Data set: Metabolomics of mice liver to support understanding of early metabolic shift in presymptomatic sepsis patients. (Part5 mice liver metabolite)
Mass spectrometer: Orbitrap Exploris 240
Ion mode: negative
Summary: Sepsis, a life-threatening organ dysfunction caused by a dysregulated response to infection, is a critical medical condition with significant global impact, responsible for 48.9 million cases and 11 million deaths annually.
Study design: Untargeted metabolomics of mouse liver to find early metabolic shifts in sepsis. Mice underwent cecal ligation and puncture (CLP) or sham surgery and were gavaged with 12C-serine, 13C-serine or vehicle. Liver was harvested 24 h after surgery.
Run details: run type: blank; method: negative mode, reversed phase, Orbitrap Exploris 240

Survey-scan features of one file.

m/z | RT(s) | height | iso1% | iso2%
557.871 | 703 | 4.3e4 | - | -
256.920 | 703 | 3.6e4 | - | -
766.695 | 703 | 3.4e4 | - | -
464.163 | 703 | 3.3e4 | - | -
333.864 | 703 | 2.8e4 | - | -
237.959 | 704 | 3.8e4 | - | -
328.890 | 704 | 3.5e4 | - | -
314.848 | 704 | 3.3e4 | - | -
324.908 | 704 | 2.8e4 | - | -
327.831 | 704 | 4.8e4 | - | -
186.934 | 704 | 4.5e4 | - | -
579.812 | 704 | 3.4e4 | - | -
236.920 | 704 | 3.2e4 | - | -
602.765 | 704 | 2.4e4 | - | -
452.923 | 705 | 4.4e4 | - | -
343.893 | 705 | 3.4e4 | - | -
594.838 | 705 | 3.3e4 | - | -
790.696 | 705 | 3.1e4 | - | -
455.787 | 705 | 3.0e4 | - | -
526.811 | 705 | 2.7e4 | - | -
195.855 | 705 | 2.6e4 | - | -
136.892 | 705 | 2.6e4 | - | -
670.029 | 706 | 6.8e4 | 55 | 55
266.896 | 706 | 4.1e4 | - | -
101.981 | 706 | 3.0e4 | - | -
367.877 | 706 | 3.8e4 | - | -
669.749 | 706 | 3.6e4 | - | -
330.899 | 706 | 3.1e4 | - | -
105.017 | 706 | 3.1e4 | - | -
260.902 | 706 | 2.7e4 | - | -
404.954 | 706 | 2.5e4 | - | -
102.934 | 707 | 7.7e4 | - | -
212.921 | 707 | 5.8e4 | - | -
251.914 | 707 | 4.7e4 | - | -
327.906 | 707 | 3.6e4 | - | -
248.922 | 707 | 3.1e4 | - | -
306.925 | 707 | 2.7e4 | - | -
227.887 | 708 | 3.3e4 | - | -
141.936 | 708 | 3.3e4 | - | -
493.855 | 708 | 2.3e4 | - | -
102.957 | 708 | 2.4e4 | - | -
403.849 | 709 | 3.7e4 | - | -
174.961 | 709 | 3.2e4 | - | -
483.792 | 709 | 3.0e4 | - | -
518.831 | 710 | 4.6e4 | - | -
482.811 | 710 | 3.0e4 | - | -
393.172 | 710 | 2.7e4 | - | -
388.890 | 710 | 2.3e4 | - | -
246.908 | 710 | 4.8e4 | - | -
306.859 | 710 | 3.3e4 | - | -
561.865 | 710 | 2.9e4 | - | -
126.905 | 710 | 2.8e4 | - | -
231.871 | 711 | 4.7e4 | - | -
172.894 | 711 | 4.4e4 | - | -
541.824 | 711 | 4.1e4 | - | -
220.945 | 711 | 3.1e4 | - | -
525.772 | 711 | 2.5e4 | - | -
660.824 | 712 | 4.6e4 | - | -
672.781 | 712 | 4.0e4 | - | -
450.843 | 712 | 3.5e4 | - | -
544.818 | 712 | 3.3e4 | - | -
535.807 | 712 | 2.9e4 | - | -
221.842 | 712 | 2.8e4 | - | -
305.910 | 712 | 2.7e4 | - | -
102.933 | 713 | 7.8e4 | - | -
233.890 | 713 | 4.2e4 | - | -
321.872 | 713 | 3.1e4 | - | -
192.890 | 713 | 2.6e4 | - | -
162.934 | 714 | 4.9e4 | - | -
203.074 | 714 | 3.3e4 | - | -
123.911 | 714 | 3.1e4 | - | -
154.974 | 714 | 3.1e4 | - | -
173.876 | 714 | 3.0e4 | - | -
218.868 | 714 | 2.9e4 | - | -
228.897 | 714 | 4.7e4 | - | -
778.711 | 714 | 3.4e4 | - | -
191.946 | 714 | 3.2e4 | - | -
343.893 | 714 | 2.8e4 | - | -
335.881 | 714 | 2.6e4 | - | -
659.749 | 714 | 2.3e4 | - | -
576.863 | 715 | 5.3e4 | - | -
114.949 | 715 | 3.8e4 | - | -
325.907 | 715 | 3.5e4 | - | -
328.890 | 715 | 3.4e4 | - | -
342.825 | 715 | 2.7e4 | - | -
257.906 | 715 | 2.6e4 | - | -
200.859 | 716 | 1.0e5 | - | -
175.962 | 716 | 7.3e4 | - | -
157.863 | 716 | 4.5e4 | - | -
171.947 | 716 | 4.4e4 | - | -
131.935 | 716 | 3.4e4 | - | -
259.872 | 716 | 3.3e4 | - | -
553.877 | 716 | 2.6e4 | - | -
130.940 | 716 | 2.6e4 | - | -
412.192 | 716 | 1.0e5 | - | -
285.853 | 716 | 4.2e4 | - | -
235.827 | 716 | 4.2e4 | - | -
181.907 | 716 | 4.0e4 | - | -
597.790 | 716 | 4.0e4 | - | -
86.947 | 716 | 3.7e4 | - | -
